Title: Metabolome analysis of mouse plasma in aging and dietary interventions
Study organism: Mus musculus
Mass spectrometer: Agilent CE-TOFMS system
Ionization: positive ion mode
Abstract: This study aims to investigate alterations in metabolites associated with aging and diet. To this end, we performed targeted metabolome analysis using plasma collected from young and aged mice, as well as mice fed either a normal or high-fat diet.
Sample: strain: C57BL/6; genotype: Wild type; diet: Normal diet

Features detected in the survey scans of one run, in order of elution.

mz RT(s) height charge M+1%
116.986 2532 4.6e3 - -
66.841 2532 3.6e3 - -
55.037 2532 1.1e4 - -
107.069 2532 3.9e3 - -
385.291 2532 2.6e3 - -
66.253 2533 8.0e3 - -
116.996 2535 4.8e3 - -
251.073 2536 2.7e3 - -
67.021 2536 3.3e3 - -
65.841 2537 1.1e4 - -
107.073 2538 3.9e3 - -
425.213 2539 6.5e3 - -
84.962 2539 2.8e3 - -
135.027 2540 3.1e3 - -
65.986 2540 9.2e3 - -
67.011 2540 3.2e3 - -
66.230 2541 8.1e3 - -
55.037 2542 1.1e4 - -
66.559 2542 5.0e3 - -
66.813 2542 3.7e3 - -
67.171 2542 3.4e3 - -
297.239 2544 2.9e3 - -
66.785 2545 3.7e3 - -
64.984 2546 2.7e3 - -
66.945 2546 3.5e3 - -
87.080 2546 2.7e3 - -
65.920 2547 1.0e4 - -
66.988 2547 3.1e3 - -
66.521 2548 5.3e3 - -
67.285 2549 2.7e3 - -
66.230 2550 8.2e3 - -
311.254 2550 5.1e3 - -
66.578 2550 4.9e3 - -
66.907 2550 3.3e3 - -
116.996 2552 5.8e3 - -
66.955 2554 3.2e3 - -
66.024 2556 8.7e3 - -
162.996 2556 4.0e3 - -
135.023 2556 2.7e3 - -
116.986 2557 5.6e3 - -
151.089 2557 4.4e3 - -
66.168 2558 1.3e4 - -
67.181 2558 3.2e3 - -
83.149 2558 2.8e3 - -
377.330 2559 3.6e3 - -
129.034 2559 2.6e3 - -
107.069 2560 3.9e3 - -
55.037 2561 1.1e4 - -
425.220 2562 6.1e3 - -
331.024 2562 3.4e3 - -
267.228 2562 2.6e3 - -
67.021 2563 3.2e3 - -
233.006 2564 5.5e3 - -
66.540 2564 4.9e3 - -
64.017 2564 3.7e3 - -
66.277 2566 7.2e3 - -
313.016 2566 4.3e3 - -
331.031 2566 3.8e3 1 19
66.230 2566 8.0e3 - -
107.073 2566 3.5e3 - -
251.018 2567 3.0e3 - -
251.067 2567 2.8e3 - -
66.427 2568 5.7e3 - -
66.024 2569 8.8e3 - -
55.037 2570 1.1e4 - -
65.968 2570 9.3e3 - -
66.254 2571 7.7e3 - -
66.029 2574 8.8e3 - -
64.016 2574 3.6e3 - -
66.728 2574 4.1e3 - -
151.089 2575 4.3e3 - -
87.081 2575 2.8e3 - -
97.172 2576 4.9e3 - -
425.220 2576 6.4e3 - -
66.978 2578 3.2e3 - -
297.246 2578 2.6e3 - -
107.069 2578 3.7e3 - -
68.022 2579 3.8e3 - -
66.973 2580 3.2e3 - -
67.026 2582 3.5e3 - -
197.224 2583 2.7e3 - -
55.037 2584 1.1e4 - -
116.997 2586 5.1e3 - -
151.095 2586 3.9e3 - -
84.962 2586 2.8e3 - -
67.276 2586 2.8e3 - -
425.213 2586 6.5e3 - -
66.160 2588 1.3e4 - -
66.931 2588 3.3e3 - -
66.347 2588 6.5e3 - -
67.167 2588 3.4e3 - -
425.220 2590 6.8e3 - -
151.089 2590 4.0e3 - -
66.841 2590 3.6e3 - -
457.353 2590 2.6e3 - -
68.076 2590 2.9e3 - -
297.239 2590 2.8e3 - -
66.230 2592 8.1e3 - -
116.996 2592 5.6e3 - -
182.033 2592 3.5e3 - -
